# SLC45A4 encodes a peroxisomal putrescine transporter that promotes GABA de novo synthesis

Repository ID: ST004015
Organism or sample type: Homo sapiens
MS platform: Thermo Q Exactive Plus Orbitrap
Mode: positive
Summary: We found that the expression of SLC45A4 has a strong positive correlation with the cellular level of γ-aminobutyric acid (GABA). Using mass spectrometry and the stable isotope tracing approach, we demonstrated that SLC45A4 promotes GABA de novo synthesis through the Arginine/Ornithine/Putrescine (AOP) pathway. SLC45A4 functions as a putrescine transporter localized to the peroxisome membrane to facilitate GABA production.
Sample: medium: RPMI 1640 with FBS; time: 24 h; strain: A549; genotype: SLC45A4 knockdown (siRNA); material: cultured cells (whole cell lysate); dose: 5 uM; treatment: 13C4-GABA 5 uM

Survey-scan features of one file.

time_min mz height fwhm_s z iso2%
8.87 131.082 3.1e4 63 - -
8.88 136.078 2.1e5 12 - -
8.88 110.060 3.2e4 9 - -
8.88 174.112 3.0e4 172 - -
8.88 141.066 3.5e4 626 - -
8.89 616.177 1.3e5 6 - -
8.89 87.092 6.9e4 170 - -
8.89 211.071 4.6e4 11 - -
8.89 675.103 1.5e5 8 1 -
8.89 311.090 1.4e5 7 - -
8.89 149.013 1.0e5 13 - -
8.89 697.084 7.7e4 10 - -
8.89 86.097 6.4e4 168 - -
8.89 290.700 5.4e4 6 - -
8.89 361.078 5.4e4 10 - -
8.89 617.171 4.8e4 6 - -
8.89 155.643 4.7e4 14 - -
8.89 336.133 4.4e4 7 - -
8.89 369.004 4.0e4 8 - -
8.89 188.091 3.7e4 613 - -
8.90 259.038 6.8e4 9 - -
8.90 300.062 4.6e4 7 - -
8.90 313.058 4.3e4 7 - -
8.90 668.131 4.1e4 7 - -
8.90 332.052 3.0e4 2 - -
8.91 289.048 1.0e5 8 - -
8.91 235.912 4.2e4 7 - -
8.91 960.203 3.1e4 4 - -
8.91 350.216 3.1e4 9 - -
8.91 402.210 3.0e4 6 - -
8.91 352.127 3.0e4 5 - -
8.91 332.068 2.3e5 8 - -
8.91 218.033 2.1e5 55 - -
8.91 659.139 1.2e5 8 1 -
8.91 277.048 1.1e5 7 - -
8.91 654.123 8.5e4 6 - -
8.91 630.185 7.2e4 6 - -
8.91 304.059 7.1e4 7 - -
8.91 233.059 5.9e4 7 - -
8.91 652.167 5.7e4 7 - -
8.91 351.132 5.3e4 8 - -
8.91 164.007 4.6e4 11 - -
8.91 274.048 4.4e4 10 - -
8.91 655.118 4.1e4 5 - -
8.91 499.579 3.8e4 6 - -
8.91 315.072 3.0e4 3 - -
8.92 114.128 1.7e5 60 - -
8.92 339.096 1.4e5 10 - -
8.92 179.048 1.3e5 7 - -
8.92 162.008 9.9e4 13 - -
8.92 387.064 9.6e4 10 - -
8.92 332.077 7.9e4 8 - -
8.92 276.064 7.0e4 7 - -
8.92 444.004 5.9e4 14 - -
8.92 151.011 5.1e4 12 - -
8.92 293.090 4.6e4 7 - -
8.92 76.022 3.8e4 7 - -
8.92 258.054 3.3e4 5 - -
8.92 176.103 3.2e4 7 - -
8.92 327.063 3.2e4 4 - -
8.92 290.198 1.4e5 5 - -
8.92 339.133 1.3e5 6 - -
8.92 154.645 1.2e5 13 - -
8.92 322.070 1.0e5 11 - -
8.92 328.057 8.4e4 7 - -
8.92 288.064 8.1e4 7 - -
8.92 129.066 4.5e4 11 - -
8.92 261.053 3.6e4 8 - -
8.92 681.120 3.5e4 9 - -
8.93 199.039 2.1e5 53 - -
8.93 368.019 1.8e5 15 1 -
8.93 316.057 1.6e5 7 - -
8.93 211.012 8.6e4 17 - -
8.93 239.665 7.1e4 28 - -
8.93 332.031 5.5e4 7 - -
8.93 260.070 5.2e4 7 - -
8.93 982.184 3.7e4 5 - -
8.93 450.292 3.6e4 14 - -
8.93 333.072 3.3e4 3 - -
8.93 292.059 3.1e4 8 - -
8.93 238.166 3.0e4 109 - -
8.94 390.081 9.9e4 11 - -
8.94 107.120 5.1e4 51 - -
8.94 355.090 4.1e4 9 - -
8.94 162.022 3.3e4 5 - -
8.94 233.914 4.6e4 8 - -
8.94 222.112 4.2e4 75 - -
8.94 691.067 3.7e4 9 - -
8.95 464.307 7.9e4 15 - -
8.95 223.058 4.5e4 62 - -
8.95 189.019 4.3e4 19 - -
8.95 485.032 3.5e4 12 - -
8.95 478.323 1.1e5 16 1 -
8.95 101.116 3.5e4 101 - -
8.95 361.047 3.2e4 9 - -
8.96 407.207 1.6e5 11 - -
8.96 386.277 1.5e5 15 - -
8.96 428.040 8.6e4 13 - -
8.96 390.227 2.1e5 13 - -
8.96 195.624 1.8e5 17 - -
